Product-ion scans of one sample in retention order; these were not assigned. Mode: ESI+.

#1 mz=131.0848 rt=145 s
m_z <- c(86.095, 89.043, 90.049, 111.016, 113.962, 116.069, 122.018, 126.027, 129.067, 131.084)
I <- c(223, 25, 31, 40, 50, 57, 69, 38, 29, 999)

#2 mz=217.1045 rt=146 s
m_z <- c(85.025, 132.953, 143.086, 151.934, 151.972, 171.083, 192.987, 194.953, 195.000, 217.105)
I <- c(74, 74, 127, 118, 93, 114, 77, 87, 124, 999)

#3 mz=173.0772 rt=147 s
m_z <- c(97.063, 127.047, 131.934, 149.939, 150.014, 153.020, 155.975, 167.946, 167.970, 173.077)
I <- c(60, 57, 60, 245, 142, 64, 46, 64, 60, 999)

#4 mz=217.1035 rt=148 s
m_z <- c(150.969, 169.943, 172.026, 173.981, 174.967, 175.961, 194.048, 199.129, 200.000, 217.103)
I <- c(195, 85, 82, 68, 99, 71, 99, 96, 91, 999)

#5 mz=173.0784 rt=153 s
m_z <- c(116.069, 131.933, 131.999, 133.018, 140.024, 140.949, 149.938, 161.131, 167.974, 173.077)
I <- c(160, 215, 192, 105, 99, 87, 271, 87, 99, 999)

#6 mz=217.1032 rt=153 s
m_z <- c(81.071, 90.951, 95.014, 133.930, 149.013, 151.941, 173.983, 192.967, 212.996, 217.104)
I <- c(108, 65, 94, 117, 65, 65, 108, 105, 70, 999)

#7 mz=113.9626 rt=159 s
m_z <- c(87.014, 90.949, 100.942, 113.962)
I <- c(76, 518, 218, 999)

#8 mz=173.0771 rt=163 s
m_z <- c(81.069, 129.061, 131.927, 132.926, 145.032, 150.014, 151.936, 163.946, 169.951, 173.076)
I <- c(75, 105, 193, 90, 69, 108, 156, 72, 81, 999)

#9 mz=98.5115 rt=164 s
m_z <- c(87.004, 96.004)
I <- c(999, 223)

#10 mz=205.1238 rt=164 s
m_z <- c(93.039, 127.093, 135.079, 146.074, 163.002, 176.985, 179.017, 184.075, 187.114, 205.123)
I <- c(73, 110, 54, 77, 56, 52, 64, 58, 247, 999)

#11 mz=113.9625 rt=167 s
m_z <- c(90.946, 99.000, 113.963)
I <- c(253, 52, 999)

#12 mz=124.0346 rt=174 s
m_z <- c(100.939, 106.073, 113.963, 115.964, 117.954)
I <- c(868, 841, 999, 315, 500)

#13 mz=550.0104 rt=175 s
m_z <- c(115.961, 133.972, 327.143, 364.981, 492.915, 521.691, 526.514, 526.991, 527.495, 536.989)
I <- c(135, 175, 98, 93, 172, 93, 93, 999, 422, 231)

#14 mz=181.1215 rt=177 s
m_z <- c(116.077, 123.083, 130.083, 141.959, 146.043, 158.010, 159.003, 163.113, 177.979, 181.121)
I <- c(55, 66, 58, 119, 53, 51, 56, 123, 99, 999)

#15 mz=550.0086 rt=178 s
m_z <- c(113.962, 115.956, 133.968, 184.962, 242.045, 395.170, 453.958, 526.507, 526.995, 527.984)
I <- c(108, 151, 111, 106, 97, 106, 117, 548, 999, 143)

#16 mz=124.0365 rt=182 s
m_z <- c(115.970, 124.036)
I <- c(156, 999)

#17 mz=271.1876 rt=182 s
m_z <- c(93.065, 150.133, 156.028, 195.138, 196.138, 214.072, 219.022, 255.158, 264.939, 271.187)
I <- c(74, 71, 69, 107, 132, 69, 99, 155, 92, 999)

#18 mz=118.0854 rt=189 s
m_z <- c(104.939, 118.084)
I <- c(94, 999)

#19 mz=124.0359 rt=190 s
m_z <- c(99.945, 113.961, 115.970, 124.036)
I <- c(510, 836, 489, 999)

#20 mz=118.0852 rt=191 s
m_z <- c(117.066, 117.934, 117.962, 118.084)
I <- c(241, 105, 101, 999)

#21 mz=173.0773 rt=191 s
m_z <- c(90.902, 129.992, 131.931, 132.929, 137.131, 149.937, 150.966, 164.018, 167.951, 173.076)
I <- c(57, 69, 176, 62, 79, 191, 52, 52, 52, 999)

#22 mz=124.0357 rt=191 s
m_z <- c(82.944, 112.017, 112.941, 113.964)
I <- c(221, 488, 221, 999)

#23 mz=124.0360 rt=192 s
m_z <- c(83.062, 107.945, 113.963, 124.038)
I <- c(184, 122, 877, 999)

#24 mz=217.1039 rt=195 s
m_z <- c(118.918, 119.089, 131.983, 151.941, 153.925, 155.079, 175.903, 204.052, 211.014, 217.102)
I <- c(75, 116, 78, 131, 78, 75, 73, 78, 87, 999)

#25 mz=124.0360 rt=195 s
m_z <- c(80.048, 110.035, 113.965, 114.962, 115.957, 124.036)
I <- c(744, 319, 574, 319, 160, 999)

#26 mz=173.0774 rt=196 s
m_z <- c(131.929, 149.940, 150.012, 155.973, 167.973, 173.078)
I <- c(165, 216, 108, 68, 54, 999)

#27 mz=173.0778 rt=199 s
m_z <- c(81.067, 83.084, 111.980, 131.930, 143.990, 149.940, 150.015, 153.975, 164.042, 173.079)
I <- c(74, 108, 106, 197, 114, 397, 77, 86, 91, 999)

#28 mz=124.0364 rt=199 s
m_z <- c(80.051, 90.951, 113.965, 121.033, 124.039)
I <- c(443, 339, 273, 226, 999)

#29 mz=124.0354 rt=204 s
m_z <- c(80.049, 108.959, 113.964, 121.043, 124.033)
I <- c(588, 676, 794, 999, 999)

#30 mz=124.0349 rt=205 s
m_z <- c(123.053, 123.091, 124.036, 124.059, 124.083)
I <- c(999, 71, 92, 147, 303)

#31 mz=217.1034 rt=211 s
m_z <- c(111.986, 131.974, 132.954, 133.924, 150.974, 161.096, 170.082, 192.967, 211.040, 217.102)
I <- c(53, 72, 66, 74, 87, 87, 77, 87, 58, 999)

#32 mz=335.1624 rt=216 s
m_z <- c(139.108, 155.062, 175.028, 197.041, 214.009, 223.097, 275.084, 311.087, 331.123, 335.161)
I <- c(93, 85, 93, 96, 88, 120, 91, 91, 91, 999)

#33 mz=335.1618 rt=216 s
m_z <- c(219.093, 258.994, 262.004, 289.085, 309.904, 317.070, 319.280, 333.081, 333.149, 335.162)
I <- c(51, 65, 61, 66, 76, 55, 49, 47, 53, 999)

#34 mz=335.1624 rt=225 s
m_z <- c(132.982, 226.872, 228.965, 276.133, 277.338, 304.893, 310.207, 319.115, 331.997, 335.161)
I <- c(78, 99, 106, 89, 75, 78, 119, 92, 92, 999)

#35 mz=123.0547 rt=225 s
m_z <- c(77.002, 90.946, 104.967, 109.026, 113.964, 115.963, 123.053)
I <- c(91, 66, 63, 106, 38, 53, 999)

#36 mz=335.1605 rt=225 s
m_z <- c(118.072, 131.001, 155.019, 185.029, 290.987, 301.021, 322.388, 333.027, 333.206, 335.160)
I <- c(77, 93, 48, 83, 50, 55, 55, 65, 93, 999)

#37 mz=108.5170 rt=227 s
m_z <- c(96.514, 97.510, 98.511)
I <- c(93, 41, 999)

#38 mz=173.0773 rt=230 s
m_z <- c(89.059, 132.955, 140.023, 149.939, 149.962, 155.977, 156.096, 156.971, 163.004, 173.077)
I <- c(105, 70, 143, 164, 251, 220, 73, 84, 108, 999)

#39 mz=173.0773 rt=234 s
m_z <- c(76.033, 131.084, 131.924, 132.104, 149.938, 149.959, 150.011, 155.144, 167.972, 173.079)
I <- c(89, 62, 62, 107, 164, 65, 71, 119, 77, 999)

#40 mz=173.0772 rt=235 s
m_z <- c(90.874, 90.946, 127.973, 131.934, 132.005, 149.938, 160.991, 167.952, 167.967, 173.077)
I <- c(47, 42, 65, 44, 47, 144, 44, 40, 49, 999)

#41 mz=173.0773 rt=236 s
m_z <- c(84.960, 100.992, 111.984, 113.962, 131.930, 132.960, 149.942, 158.011, 167.949, 173.076)
I <- c(74, 57, 68, 65, 139, 82, 142, 79, 68, 999)

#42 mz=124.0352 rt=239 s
m_z <- c(90.949, 105.120, 106.004, 113.960, 124.038)
I <- c(250, 250, 312, 510, 999)

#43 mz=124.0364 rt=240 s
m_z <- c(123.054, 123.081, 124.035, 124.055, 124.083, 124.105)
I <- c(999, 100, 333, 141, 97, 85)

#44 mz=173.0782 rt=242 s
m_z <- c(125.963, 127.976, 150.013, 154.012, 154.077, 154.965, 157.972, 167.948, 169.093, 173.077)
I <- c(92, 145, 92, 117, 117, 78, 124, 240, 99, 999)

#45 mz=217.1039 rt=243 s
m_z <- c(81.070, 92.897, 100.039, 115.958, 135.921, 159.083, 176.106, 183.021, 195.019, 217.102)
I <- c(112, 64, 80, 61, 58, 77, 112, 51, 64, 999)

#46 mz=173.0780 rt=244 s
m_z <- c(113.963, 116.930, 128.103, 132.104, 132.961, 143.974, 149.939, 150.011, 156.977, 173.077)
I <- c(88, 147, 103, 118, 81, 81, 81, 170, 103, 999)

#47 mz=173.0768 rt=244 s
m_z <- c(107.950, 131.948, 132.961, 137.055, 149.955, 150.012, 154.116, 168.981, 169.947, 173.076)
I <- c(170, 175, 87, 118, 214, 244, 100, 122, 100, 999)

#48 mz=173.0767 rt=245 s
m_z <- c(85.945, 108.956, 113.940, 126.928, 149.935, 153.953, 154.968, 155.970, 173.076)
I <- c(78, 63, 68, 68, 99, 162, 65, 146, 999)

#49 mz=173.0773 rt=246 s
m_z <- c(90.905, 131.030, 133.935, 149.938, 150.011, 151.013, 157.007, 160.023, 165.011, 173.079)
I <- c(85, 98, 63, 151, 85, 63, 77, 106, 58, 999)

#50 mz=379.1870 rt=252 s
m_z <- c(163.046, 245.057, 257.990, 316.891, 335.884, 337.204, 347.997, 356.046, 377.266, 379.188)
I <- c(68, 101, 93, 63, 84, 90, 68, 60, 73, 999)

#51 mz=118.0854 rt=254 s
m_z <- c(113.953, 118.086)
I <- c(106, 999)

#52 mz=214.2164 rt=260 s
m_z <- c(125.988, 131.925, 143.998, 145.092, 162.012, 167.003, 174.967, 198.081, 209.978, 214.216)
I <- c(266, 79, 150, 92, 82, 82, 98, 86, 205, 999)

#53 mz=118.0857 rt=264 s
m_z <- c(116.972, 117.068, 117.103, 117.953, 118.087)
I <- c(54, 119, 42, 153, 999)

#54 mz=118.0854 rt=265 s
m_z <- c(100.073, 118.086)
I <- c(51, 999)

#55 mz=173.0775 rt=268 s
m_z <- c(113.941, 131.925, 131.946, 132.015, 147.117, 149.940, 151.937, 154.032, 169.987, 173.077)
I <- c(89, 93, 128, 115, 61, 434, 93, 70, 96, 999)

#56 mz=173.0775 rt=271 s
m_z <- c(97.066, 131.921, 131.947, 137.961, 141.069, 148.946, 149.937, 150.010, 155.972, 173.077)
I <- c(115, 90, 80, 77, 86, 106, 118, 90, 80, 999)

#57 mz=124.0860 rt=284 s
m_z <- c(113.962, 124.087)
I <- c(77, 999)

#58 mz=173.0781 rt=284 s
m_z <- c(120.956, 125.961, 131.951, 146.026, 148.972, 149.939, 156.978, 167.018, 167.948, 173.078)
I <- c(152, 101, 113, 93, 128, 315, 124, 117, 101, 999)

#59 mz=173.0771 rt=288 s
m_z <- c(113.937, 123.969, 137.962, 149.936, 149.962, 150.970, 153.963, 154.967, 167.970, 173.078)
I <- c(83, 114, 86, 96, 183, 69, 76, 83, 86, 999)

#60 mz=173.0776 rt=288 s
m_z <- c(115.084, 119.939, 131.928, 132.929, 137.963, 142.039, 149.939, 156.990, 167.951, 173.077)
I <- c(84, 94, 97, 87, 110, 107, 144, 100, 137, 999)

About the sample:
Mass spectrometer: maXis
This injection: run type: blank
Dataset: CalTech murine model autism study
